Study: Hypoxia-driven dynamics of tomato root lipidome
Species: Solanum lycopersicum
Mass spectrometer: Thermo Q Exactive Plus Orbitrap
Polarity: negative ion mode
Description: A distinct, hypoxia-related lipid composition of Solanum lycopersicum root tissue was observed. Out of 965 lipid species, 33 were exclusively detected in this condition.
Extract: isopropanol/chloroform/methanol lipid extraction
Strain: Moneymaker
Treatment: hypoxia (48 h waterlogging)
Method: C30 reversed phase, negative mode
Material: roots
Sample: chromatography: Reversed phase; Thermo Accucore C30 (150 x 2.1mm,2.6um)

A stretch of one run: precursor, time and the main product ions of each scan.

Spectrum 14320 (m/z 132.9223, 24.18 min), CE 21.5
#1 115.9194;100
#2 132.9223;21
#3 100.9323;5

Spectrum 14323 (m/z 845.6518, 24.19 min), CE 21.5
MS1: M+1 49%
#1 70.6346;100
#2 70.6305;31
#3 439.6386;22
#4 529.9272;17
#5 194.0704;17
#6 164.5764;17
#7 115.4822;16
#8 66.4260;16
#9 217.0490;15
#10 80.4973;14

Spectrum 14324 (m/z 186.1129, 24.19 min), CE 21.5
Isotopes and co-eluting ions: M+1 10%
#1 186.1128;100
#2 125.0959;65
#3 158.8917;4

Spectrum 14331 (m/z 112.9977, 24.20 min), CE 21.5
#1 68.9943;100

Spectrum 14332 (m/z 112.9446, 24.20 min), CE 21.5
#1 68.9943;100

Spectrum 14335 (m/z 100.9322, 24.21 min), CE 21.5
#1 100.9321;100
#2 100.9245;52
#3 99.9243;36
#4 100.9662;9
#5 101.0231;4

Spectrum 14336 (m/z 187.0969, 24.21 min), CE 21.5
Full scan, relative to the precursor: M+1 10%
#1 187.0970;100
#2 125.0959;43
#3 126.0996;3
#4 159.8930;3

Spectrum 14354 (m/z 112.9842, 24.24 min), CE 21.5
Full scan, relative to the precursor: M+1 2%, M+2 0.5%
#1 68.9943;100
#2 112.9842;10

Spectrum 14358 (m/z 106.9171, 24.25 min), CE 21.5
#1 69.0506;100
#2 106.9170;20
#3 89.9242;12
#4 97.2656;9

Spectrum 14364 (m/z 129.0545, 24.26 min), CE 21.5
#1 70.9063;100
#2 85.0281;83
#3 101.0230;43
#4 97.8877;24
#5 78.9136;20
#6 102.1399;20
#7 68.0123;19

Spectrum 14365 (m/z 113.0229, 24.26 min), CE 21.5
#1 68.9943;100

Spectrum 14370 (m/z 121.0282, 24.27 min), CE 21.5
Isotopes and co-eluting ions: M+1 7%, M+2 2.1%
#1 121.0282;100
#2 70.3773;14
#3 70.3731;5
#4 94.0285;5
#5 65.7922;3
#6 72.7445;2
#7 53.2251;2

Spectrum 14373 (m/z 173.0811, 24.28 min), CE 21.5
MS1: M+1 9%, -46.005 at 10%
#1 173.0810;100
#2 111.0802;56
#3 59.0123;7
#4 129.0904;4
#5 127.1117;4
#6 145.0342;3
#7 108.9987;3
#8 166.8719;3

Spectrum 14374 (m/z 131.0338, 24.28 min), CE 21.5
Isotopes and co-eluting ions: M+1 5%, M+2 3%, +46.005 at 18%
#1 87.0437;100
#2 131.0339;35
#3 113.9246;15
#4 113.0233;14
#5 85.0646;14

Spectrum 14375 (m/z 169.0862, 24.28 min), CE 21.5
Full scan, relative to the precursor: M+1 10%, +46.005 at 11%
#1 125.0959;100
#2 169.0858;35
#3 71.0486;10
#4 125.0593;6
#5 133.9241;5
#6 97.0639;4
#7 136.9361;4

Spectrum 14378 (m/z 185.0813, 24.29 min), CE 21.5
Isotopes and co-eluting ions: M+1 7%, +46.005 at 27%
#1 141.0910;100
#2 185.0811;76
#3 125.0956;28
#4 156.8937;27
#5 140.8991;19
#6 97.0644;14
#7 138.8893;13
#8 123.0800;11
#9 118.9910;9
#10 127.0237;8

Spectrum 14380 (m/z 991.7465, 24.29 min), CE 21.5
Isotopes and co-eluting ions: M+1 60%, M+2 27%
#1 991.7458;100
#2 255.2328;11
#3 735.5074;6
#4 241.2170;4
#5 749.5226;3
#6 729.5162;3
#7 279.2336;3
#8 766.1883;1
#9 796.4656;1
#10 666.9736;1

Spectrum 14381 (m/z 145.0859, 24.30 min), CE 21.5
#1 115.9194;100
#2 83.0489;37
#3 101.0594;36
#4 100.9321;31
#5 145.0859;28
#6 99.0802;15
#7 116.9195;13
#8 99.9241;8
#9 127.0389;4

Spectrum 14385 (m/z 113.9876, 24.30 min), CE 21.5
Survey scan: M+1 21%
#1 68.9942;100
#2 69.9976;83
#3 113.9876;19
#4 97.9296;7
#5 59.0486;6
#6 70.0283;6

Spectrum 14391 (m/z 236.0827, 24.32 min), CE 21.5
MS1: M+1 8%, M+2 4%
#1 178.0401;100
#2 176.0245;62
#3 91.9297;29
#4 174.0083;26
#5 236.0834;24
#6 107.9248;11
#7 190.9266;9
#8 103.9188;9
#9 133.9773;7
#10 145.9296;6

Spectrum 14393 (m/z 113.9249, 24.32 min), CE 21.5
#1 68.9943;100
#2 69.9976;84
#3 113.9249;39
#4 97.9297;5

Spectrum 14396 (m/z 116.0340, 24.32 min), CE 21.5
#1 99.9244;100
#2 73.0280;12
#3 116.0338;5
#4 72.0438;5
#5 98.0232;4

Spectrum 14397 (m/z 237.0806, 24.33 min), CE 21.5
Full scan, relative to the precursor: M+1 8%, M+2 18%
#1 147.0113;100
#2 92.9272;87
#3 148.9543;81
#4 179.0430;58
#5 204.9403;41
#6 104.9277;32
#7 177.0278;31
#8 108.9221;27
#9 175.0062;24

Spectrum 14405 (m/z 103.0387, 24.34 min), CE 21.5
#1 57.0331;100
#2 103.0387;37
#3 59.0487;26
#4 100.9244;9

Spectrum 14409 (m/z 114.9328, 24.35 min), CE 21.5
#1 114.9328;100
#2 99.9244;58
#3 68.9942;48
#4 97.9297;12
#5 71.0485;4
#6 53.8946;4
#7 71.0126;3
#8 72.0859;3

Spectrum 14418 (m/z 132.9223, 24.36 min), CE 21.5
#1 115.9194;100
#2 132.9222;20
#3 100.9323;6
#4 116.9198;4

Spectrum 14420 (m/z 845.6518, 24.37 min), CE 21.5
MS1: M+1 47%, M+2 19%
#1 794.1971;100
#2 60.0100;83
#3 142.9777;82
#4 554.0438;74
#5 430.2457;73

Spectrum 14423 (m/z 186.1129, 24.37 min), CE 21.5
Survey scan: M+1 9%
#1 186.1128;100
#2 125.0959;58
#3 158.8921;7
#4 142.8970;5
#5 139.8881;3
#6 169.0848;3
#7 142.0947;3
#8 141.9032;2
#9 127.8881;2

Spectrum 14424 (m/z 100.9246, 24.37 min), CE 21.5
#1 100.9246;100
#2 51.9533;2
#3 57.0331;1

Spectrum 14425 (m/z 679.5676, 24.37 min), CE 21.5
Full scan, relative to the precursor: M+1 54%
#1 679.5673;100
#2 635.5784;6
#3 644.7834;1
#4 551.6505;1
#5 98.0621;1

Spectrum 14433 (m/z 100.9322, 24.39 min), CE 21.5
#1 100.9322;100
#2 100.9246;42
#3 99.9244;36
#4 101.0231;1
#5 100.8982;1

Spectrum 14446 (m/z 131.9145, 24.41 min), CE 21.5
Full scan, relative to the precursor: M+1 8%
#1 115.9194;100
#2 99.9244;8
#3 100.9322;6

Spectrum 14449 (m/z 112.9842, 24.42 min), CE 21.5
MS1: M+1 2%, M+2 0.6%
#1 68.9943;100
#2 112.9843;10

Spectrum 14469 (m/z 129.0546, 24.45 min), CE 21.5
#1 71.0654;100
#2 85.0281;87
#3 129.0547;55
#4 99.9245;39
#5 101.0226;24

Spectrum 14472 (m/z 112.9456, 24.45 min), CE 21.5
#1 68.9943;100

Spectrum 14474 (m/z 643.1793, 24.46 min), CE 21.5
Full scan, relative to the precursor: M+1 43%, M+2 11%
#1 158.9745;100
#2 115.9194;52
#3 71.0610;27
#4 100.9323;16
#5 163.0392;9
#6 361.1754;6
#7 101.9638;6

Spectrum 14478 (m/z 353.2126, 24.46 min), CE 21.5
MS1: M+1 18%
#1 353.2125;100
#2 70.9059;11
#3 70.9100;4
#4 248.9115;2
#5 61.0043;2

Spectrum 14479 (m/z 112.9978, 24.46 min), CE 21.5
#1 68.9942;100

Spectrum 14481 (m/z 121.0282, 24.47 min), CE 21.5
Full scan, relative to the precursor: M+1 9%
#1 121.0282;100
#2 94.0284;2
#3 116.8918;2

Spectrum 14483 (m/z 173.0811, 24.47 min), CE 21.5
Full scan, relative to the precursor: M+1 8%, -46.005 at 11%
#1 173.0811;100
#2 111.0802;51
#3 70.9069;7
#4 129.0909;7
#5 99.9243;7
#6 116.9269;6
#7 59.0123;6
#8 115.9192;5
#9 129.8777;4
#10 70.9028;4

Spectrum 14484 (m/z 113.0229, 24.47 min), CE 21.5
#1 68.9943;100

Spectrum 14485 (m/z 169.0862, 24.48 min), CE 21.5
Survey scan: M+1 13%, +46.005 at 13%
#1 125.0959;100
#2 169.0862;45
#3 97.0644;10
#4 125.0593;9
#5 71.0488;9
#6 83.0486;6

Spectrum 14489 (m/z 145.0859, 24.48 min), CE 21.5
#1 115.9194;100
#2 100.9322;45
#3 116.9193;12
#4 101.0594;9
#5 83.0488;9
#6 99.9244;7
#7 145.0859;6
#8 116.9272;5

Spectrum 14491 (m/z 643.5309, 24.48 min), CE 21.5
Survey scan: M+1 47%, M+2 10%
#1 643.5311;100
#2 158.9743;15
#3 115.9197;11
#4 70.9970;7
#5 70.9928;4
#6 100.9322;4
#7 163.0387;3
#8 313.0788;2
#9 377.4197;2
#10 60.0854;2

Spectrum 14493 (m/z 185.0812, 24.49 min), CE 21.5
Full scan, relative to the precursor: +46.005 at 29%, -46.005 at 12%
#1 156.8938;100
#2 141.0909;79
#3 185.0814;71
#4 140.8988;55
#5 125.0956;31
#6 138.8890;10
#7 97.0649;8
#8 130.9194;7
#9 50.9032;6

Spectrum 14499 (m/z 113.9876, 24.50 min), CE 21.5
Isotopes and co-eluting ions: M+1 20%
#1 68.9943;100
#2 69.9976;92
#3 113.9877;18
#4 97.9299;12
#5 59.0487;4

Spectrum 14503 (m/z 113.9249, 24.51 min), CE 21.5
#1 68.9943;100
#2 69.9976;85
#3 113.9250;74
#4 97.9298;7

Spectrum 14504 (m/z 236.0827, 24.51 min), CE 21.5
#1 178.0400;100
#2 176.0243;73
#3 174.0090;26
#4 91.9300;22
#5 236.0833;20
#6 103.9187;15
#7 219.2477;9
#8 107.9248;8
#9 135.9926;8
#10 203.9410;7

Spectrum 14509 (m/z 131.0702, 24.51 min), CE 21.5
#1 113.9249;100
#2 87.0437;94
#3 131.0701;61
#4 99.9243;48
#5 85.0645;36
#6 113.0228;12
#7 127.1184;11
#8 51.8979;10

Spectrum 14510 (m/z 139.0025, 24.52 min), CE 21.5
#1 139.0035;100
#2 111.0071;60
#3 96.9589;51

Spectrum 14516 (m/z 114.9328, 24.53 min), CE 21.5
#1 114.9328;100
#2 99.9244;50
#3 68.9943;42
#4 97.9300;12
#5 71.0486;3

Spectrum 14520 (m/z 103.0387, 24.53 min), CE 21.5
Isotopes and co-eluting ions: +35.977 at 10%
#1 57.0331;100
#2 103.0387;24
#3 100.9247;21
#4 59.0488;21

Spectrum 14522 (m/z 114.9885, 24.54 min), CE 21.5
#1 99.9244;100
#2 68.9943;51
#3 70.0455;31
#4 97.9296;18
#5 70.0414;8
#6 114.9885;7
#7 59.0124;4

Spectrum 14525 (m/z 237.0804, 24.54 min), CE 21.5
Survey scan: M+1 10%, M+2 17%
#1 147.0112;100
#2 204.9398;94
#3 148.9541;54
#4 92.9274;51
#5 104.9279;34
#6 108.9225;32
#7 179.0430;32
#8 237.0772;29
#9 130.9791;28
#10 162.8913;25

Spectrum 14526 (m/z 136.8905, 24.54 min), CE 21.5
#1 136.8906;100
#2 93.0332;34

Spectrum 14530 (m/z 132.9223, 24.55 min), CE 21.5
#1 115.9194;100
#2 132.9222;20
#3 100.9322;6
#4 116.9195;5

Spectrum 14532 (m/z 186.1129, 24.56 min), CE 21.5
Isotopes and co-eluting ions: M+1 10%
#1 186.1128;100
#2 125.0959;55
#3 158.8920;10
#4 142.8975;6
#5 153.0825;2

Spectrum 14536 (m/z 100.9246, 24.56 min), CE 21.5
#1 100.9246;100
#2 95.9357;2

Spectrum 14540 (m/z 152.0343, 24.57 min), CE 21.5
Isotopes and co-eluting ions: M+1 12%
#1 152.0342;100
#2 91.9298;11
#3 108.0443;9
#4 92.9277;7
#5 122.0364;6
#6 109.0284;5
#7 50.8997;4

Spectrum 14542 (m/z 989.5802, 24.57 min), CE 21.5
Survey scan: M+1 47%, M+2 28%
#1 681.3421;100
#2 897.5686;69
#3 579.2024;49
#4 637.3522;34
#5 989.5799;23
#6 535.2139;17
#7 653.3455;13
#8 635.3434;13
#9 270.9664;11
#10 579.4185;10

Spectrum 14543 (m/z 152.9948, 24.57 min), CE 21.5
#1 152.9948;100
#2 92.9276;16
#3 78.9576;11
#4 109.0280;8
#5 120.8956;8
#6 109.0646;7
#7 140.9912;6

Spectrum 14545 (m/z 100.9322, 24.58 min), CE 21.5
#1 100.9322;100
#2 50.9823;1

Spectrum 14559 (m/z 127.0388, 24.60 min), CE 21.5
#1 83.0488;100
#2 127.0391;55
#3 99.0080;46

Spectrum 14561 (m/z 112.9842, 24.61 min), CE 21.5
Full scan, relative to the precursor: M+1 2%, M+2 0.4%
#1 68.9943;100
#2 112.9843;10

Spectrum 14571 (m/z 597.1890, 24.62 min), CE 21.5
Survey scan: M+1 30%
#1 158.9743;100
#2 115.9197;49
#3 100.9322;14
#4 112.9837;12
#5 485.9525;7
#6 329.8994;6
#7 152.0658;5
#8 74.0915;5
#9 160.0958;5

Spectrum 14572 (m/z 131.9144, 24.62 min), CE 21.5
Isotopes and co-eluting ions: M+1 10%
#1 115.9194;100
#2 69.2537;16
#3 69.2494;12
#4 100.9322;8
#5 99.9244;7

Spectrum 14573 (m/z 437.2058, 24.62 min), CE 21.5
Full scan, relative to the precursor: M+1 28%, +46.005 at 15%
#1 112.9842;100
#2 68.9942;11
#3 219.2605;8
#4 254.7209;5

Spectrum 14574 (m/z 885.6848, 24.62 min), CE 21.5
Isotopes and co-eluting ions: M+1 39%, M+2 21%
#1 69.0301;100
#2 158.9747;8
#3 258.0648;5
#4 224.9823;5
#5 286.0077;4

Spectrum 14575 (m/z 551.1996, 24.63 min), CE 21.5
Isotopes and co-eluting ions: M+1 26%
#1 112.9842;100
#2 68.9941;7

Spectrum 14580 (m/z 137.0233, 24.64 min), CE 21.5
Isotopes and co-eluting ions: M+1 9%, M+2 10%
#1 93.0333;100
#2 137.0234;93
#3 108.0203;23
#4 71.0682;9

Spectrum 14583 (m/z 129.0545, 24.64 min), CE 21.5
#1 85.0281;100
#2 70.9063;81
#3 70.9102;37
#4 101.0230;36
#5 129.0543;24
#6 99.9243;23

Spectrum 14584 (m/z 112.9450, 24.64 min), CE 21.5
#1 68.9943;100

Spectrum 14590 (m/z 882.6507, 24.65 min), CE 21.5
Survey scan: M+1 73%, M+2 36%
#1 158.9745;100
#2 115.9194;40
#3 100.9323;16

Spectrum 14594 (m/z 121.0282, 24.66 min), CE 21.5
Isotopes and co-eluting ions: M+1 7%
#1 121.0282;100
#2 94.0283;4
#3 108.1461;2

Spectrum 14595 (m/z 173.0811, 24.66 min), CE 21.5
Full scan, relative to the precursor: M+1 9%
#1 173.0811;100
#2 111.0802;64
#3 129.8778;9
#4 129.0910;8
#5 99.9244;7
#6 115.9192;7
#7 127.1114;6
#8 129.0544;5
#9 116.9273;4
#10 112.0836;4

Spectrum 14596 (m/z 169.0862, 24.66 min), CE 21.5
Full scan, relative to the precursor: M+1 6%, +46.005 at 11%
#1 125.0960;100
#2 169.0858;49
#3 71.0487;9
#4 125.0596;8

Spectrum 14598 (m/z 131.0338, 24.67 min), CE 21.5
#1 113.9249;100
#2 87.0437;62
#3 131.0337;33
#4 99.9245;33
#5 70.9032;31
#6 85.0645;30
#7 70.9073;16
#8 98.9375;11
#9 56.9480;9
#10 108.8725;8

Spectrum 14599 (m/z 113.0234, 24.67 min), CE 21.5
#1 68.9943;100

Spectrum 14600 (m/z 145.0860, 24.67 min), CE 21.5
#1 115.9194;100
#2 100.9322;37
#3 116.9193;13
#4 101.0595;10
#5 83.0488;8
#6 99.9244;8
#7 145.0856;7
#8 116.9272;5
#9 101.9322;4

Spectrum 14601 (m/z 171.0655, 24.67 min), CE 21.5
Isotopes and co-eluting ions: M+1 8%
#1 68.9328;100
#2 127.0753;80
#3 68.9371;71
#4 171.0656;35
#5 127.1117;12
#6 152.8143;6

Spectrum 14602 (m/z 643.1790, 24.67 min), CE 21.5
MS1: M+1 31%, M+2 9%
#1 158.9745;100
#2 115.9193;62
#3 100.9322;22
#4 603.7145;9
#5 402.4113;8
#6 187.1640;7
#7 219.8298;7

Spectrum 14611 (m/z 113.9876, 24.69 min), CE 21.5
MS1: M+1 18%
#1 68.9943;100
#2 69.9976;84
#3 113.9878;16
#4 97.9298;10

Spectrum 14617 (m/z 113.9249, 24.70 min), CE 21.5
#1 68.9942;100
#2 69.9976;80
#3 113.9249;58
#4 97.9301;6

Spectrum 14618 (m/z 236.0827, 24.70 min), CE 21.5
#1 178.0401;100
#2 176.0243;83
#3 91.9300;34
#4 103.9189;30
#5 236.0829;30
#6 174.0088;26
#7 107.9249;10
#8 146.9375;10
#9 87.9239;9
#10 103.9298;9

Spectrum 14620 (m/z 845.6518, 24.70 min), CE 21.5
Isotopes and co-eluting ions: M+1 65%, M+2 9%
#1 219.2346;100
#2 219.2162;58
#3 470.7357;56
#4 540.6673;56
#5 552.8135;55
#6 565.7465;54
#7 633.9299;53
#8 220.1635;53
#9 789.9194;52
#10 94.0030;50

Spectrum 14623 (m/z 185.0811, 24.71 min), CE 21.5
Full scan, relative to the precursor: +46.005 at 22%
#1 141.0909;100
#2 185.0817;82
#3 156.8936;54
#4 125.0959;32
#5 140.8989;32
#6 138.8893;19
#7 97.0645;13
#8 123.0806;12
#9 127.8872;10
#10 149.9898;10

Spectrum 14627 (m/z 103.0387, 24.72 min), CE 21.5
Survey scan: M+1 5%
#1 57.0331;100
#2 103.0386;32
#3 59.0487;23
#4 90.9992;7

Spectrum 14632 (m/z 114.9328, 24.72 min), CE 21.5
#1 114.9328;100
#2 68.9943;94
#3 99.9244;58
#4 97.9303;10

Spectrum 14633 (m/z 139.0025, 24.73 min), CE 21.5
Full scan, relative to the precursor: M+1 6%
#1 139.0027;100
#2 111.0072;94
#3 117.1449;27
#4 64.9017;22

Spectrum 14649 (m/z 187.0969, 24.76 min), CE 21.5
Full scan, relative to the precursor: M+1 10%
#1 187.0970;100
#2 125.0959;43
#3 126.0997;3
#4 59.0124;2
#5 159.8927;2
#6 143.1068;2
#7 143.8987;2
#8 158.8921;2
#9 169.0866;2

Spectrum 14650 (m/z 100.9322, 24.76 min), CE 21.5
#1 100.9321;100
#2 100.9245;40
#3 99.9244;37
#4 100.9660;17
#5 101.0228;6

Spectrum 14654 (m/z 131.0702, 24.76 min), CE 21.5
#1 87.0436;100
#2 131.0700;57
#3 85.0644;34
#4 113.9247;13
#5 125.8667;10

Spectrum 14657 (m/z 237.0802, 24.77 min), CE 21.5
#1 147.0112;100
#2 92.9273;61
#3 148.9538;58
#4 177.0278;26
#5 209.8356;26
#6 179.0429;25
#7 237.0833;23
#8 77.9771;21
#9 62.0821;20

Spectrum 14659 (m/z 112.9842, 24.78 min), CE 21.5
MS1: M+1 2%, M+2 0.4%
#1 68.9943;100
#2 112.9843;10

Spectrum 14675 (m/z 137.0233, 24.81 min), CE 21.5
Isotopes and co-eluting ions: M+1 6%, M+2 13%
#1 137.0236;100
#2 93.0332;93
#3 71.0631;67
#4 108.8983;16
#5 66.0482;13
#6 118.8387;12

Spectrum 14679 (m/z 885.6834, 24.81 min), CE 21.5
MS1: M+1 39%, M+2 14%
#1 777.3193;100
#2 855.9211;83
#3 215.9731;82
#4 84.0435;78
#5 116.1124;77
#6 343.7121;76
#7 445.1438;75
#8 62.9158;67

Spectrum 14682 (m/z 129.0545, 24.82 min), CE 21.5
#1 69.6858;100
#2 69.6814;63
#3 85.0278;45
#4 129.0541;25
#5 56.4810;13
#6 74.2951;12

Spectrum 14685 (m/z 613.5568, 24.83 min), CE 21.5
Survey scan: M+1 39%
#1 613.5565;100
#2 569.5610;8
#3 71.0628;7

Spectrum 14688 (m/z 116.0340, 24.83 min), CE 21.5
#1 99.9244;100
#2 73.0279;13
#3 100.9245;6
#4 98.0230;5
#5 97.9298;5

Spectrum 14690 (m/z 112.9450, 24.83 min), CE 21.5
#1 68.9943;100
